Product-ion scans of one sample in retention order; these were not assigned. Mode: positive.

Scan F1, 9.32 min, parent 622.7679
strong (>30%): 452.1709 604.2188 604.4078
medium (5-30%): 521.1155 509.1847 339.0219 606.1779 590.0970 480.0533 404.0217

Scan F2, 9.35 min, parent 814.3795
strong (>30%): 796.3558 670.4380 798.5522 795.2719 794.4346 797.4401 671.0200 795.5146 667.3466 712.2097

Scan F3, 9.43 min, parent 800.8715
strong (>30%): 782.4509 630.3961 783.4731 631.3706
medium (5-30%): 408.1271 784.4056 396.1024 632.3778 781.4202 504.9612

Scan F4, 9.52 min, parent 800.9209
strong (>30%): 782.5021 630.4052 783.4974 631.3817 408.1322
medium (5-30%): 784.4656 576.3549 558.1130 396.1128 409.1407

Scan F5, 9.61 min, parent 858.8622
strong (>30%): 530.1332 738.3345 756.3033 757.3005 410.0183 531.1125
medium (5-30%): 840.3945 739.3463 654.2195 544.1117

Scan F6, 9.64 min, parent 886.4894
strong (>30%): 884.5643 674.2502 572.0760 554.1154 867.3821
medium (5-30%): 870.5124 572.2637 841.2469 868.3520 607.0258

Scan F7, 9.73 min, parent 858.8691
strong (>30%): 839.4240 646.2308 841.3923 840.4222 844.9908 430.1633 544.1570 634.0973 442.0116 366.8349

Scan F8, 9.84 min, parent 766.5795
strong (>30%): 554.1654 749.4061
medium (5-30%): 555.1122 749.2083 545.1782 684.2952 736.2406 705.1701 210.9045 721.3972

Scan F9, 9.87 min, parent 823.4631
strong (>30%): 806.5087 751.3046 623.2460 804.1701 805.2411 375.0653 658.1782 706.9913 777.1510 807.5083

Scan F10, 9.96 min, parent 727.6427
strong (>30%): 641.2341 642.2611 374.9610 601.1937 695.2541 331.0784
medium (5-30%): 481.0224 463.0107 611.2092 464.0932

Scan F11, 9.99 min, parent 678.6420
strong (>30%): 661.2666
medium (5-30%): 617.1566 659.2766 662.3277 291.0307 187.9282 575.1615 660.1881 553.0847 535.0010

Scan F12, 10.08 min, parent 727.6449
strong (>30%): 463.0536 641.1754 413.9948 711.2418 615.3468 374.9747 341.9518 395.8859 652.1469 665.3946

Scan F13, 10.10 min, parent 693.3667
strong (>30%): 396.1166
medium (5-30%): 397.1234 525.1182 380.0963 561.3243 641.1469
weak (<5%): 676.1212 675.3446 677.2306 509.9284

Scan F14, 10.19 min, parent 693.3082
strong (>30%): 396.0858
medium (5-30%): 380.1595 676.3279 397.1489 675.2407 656.3400 674.6134 414.1164 648.2149
weak (<5%): 633.1782

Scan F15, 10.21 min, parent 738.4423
strong (>30%): 480.2001 720.4005 235.9868 558.4149 721.3614 559.3582 719.3464
medium (5-30%): 722.2838 576.2673 481.2228

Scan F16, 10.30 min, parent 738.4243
strong (>30%): 558.3873 721.2209 480.1823 719.2006
medium (5-30%): 560.4286 276.0826 593.1498 576.4357 637.2087 720.3412

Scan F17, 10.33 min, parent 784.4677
strong (>30%): 766.3406 476.0846 683.2339
medium (5-30%): 765.3865 473.1526 696.9291 561.0258 738.3040 685.3779 764.4323

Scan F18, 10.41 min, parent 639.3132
strong (>30%): 607.0925 608.0785
medium (5-30%): 621.1298 555.0512
weak (<5%): 589.0914 609.0668 523.0488 563.0911 565.0508

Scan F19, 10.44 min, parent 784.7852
strong (>30%): 705.0385 765.1874 705.2499 661.2216 767.2786 766.3745 721.3429 705.4308 662.3610
medium (5-30%): 705.9229

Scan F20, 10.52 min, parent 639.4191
strong (>30%): 607.0854 620.1974
medium (5-30%): 207.0002 467.0532 608.2160 554.9932 594.2120 355.3655 576.2405 537.0219

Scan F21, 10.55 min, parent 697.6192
strong (>30%): 473.0076
medium (5-30%): 473.9987 680.5975 475.0089
weak (<5%): 660.2673 680.1948

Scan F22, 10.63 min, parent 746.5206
strong (>30%): 547.1347
medium (5-30%): 727.2222 729.3115 728.2348 548.1359 502.9303 326.9726 585.2330 477.0226 549.0900

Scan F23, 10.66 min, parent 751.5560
strong (>30%): 569.1860 570.2823
medium (5-30%): 673.2365 735.3177 521.1008 473.0004 732.5433 734.3090 525.1152 603.1420

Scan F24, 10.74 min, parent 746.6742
strong (>30%): 547.2075
medium (5-30%): 729.2686 727.0192 663.1785 585.0746 647.2958 626.3365 554.8977 472.9731 602.1780

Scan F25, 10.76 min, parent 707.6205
strong (>30%): 525.1255 674.9300 594.9507 627.2101 526.1365 560.0222
medium (5-30%): 358.8031 605.1205 676.3967 465.0497

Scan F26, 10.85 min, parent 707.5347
strong (>30%): 546.1583 623.0754 565.1499 622.1837 617.3342 544.9661 625.0869 564.0105 618.1784 378.8657

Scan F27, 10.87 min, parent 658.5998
strong (>30%): 459.0090 641.2885 640.3976 642.2093 494.9905 346.8970 624.9592 519.0372 452.1162 444.9906

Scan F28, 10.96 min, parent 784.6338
strong (>30%): 740.2538 766.3412 765.3962 767.2753 764.8129 640.2094 686.8358 683.3425 703.2120 601.3838

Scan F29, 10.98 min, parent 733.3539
strong (>30%): 631.1076 587.0634 715.1788 649.1205
medium (5-30%): 613.2142 633.1727 547.2499 438.9199 605.1065 631.9954

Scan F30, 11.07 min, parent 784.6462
strong (>30%): 765.2487 766.3636 740.2295 767.3365 738.3619 525.3710 261.9439 765.3821 681.1306 471.9669

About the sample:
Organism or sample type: Fungi
Instrument: amaZon X
Preparation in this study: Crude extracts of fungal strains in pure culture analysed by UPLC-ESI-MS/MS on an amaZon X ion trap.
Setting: root endosphere isolate
Method: UPLC-ESI-MS/MS, amaZon X
Material: crude extract of pure fungal culture
Dataset: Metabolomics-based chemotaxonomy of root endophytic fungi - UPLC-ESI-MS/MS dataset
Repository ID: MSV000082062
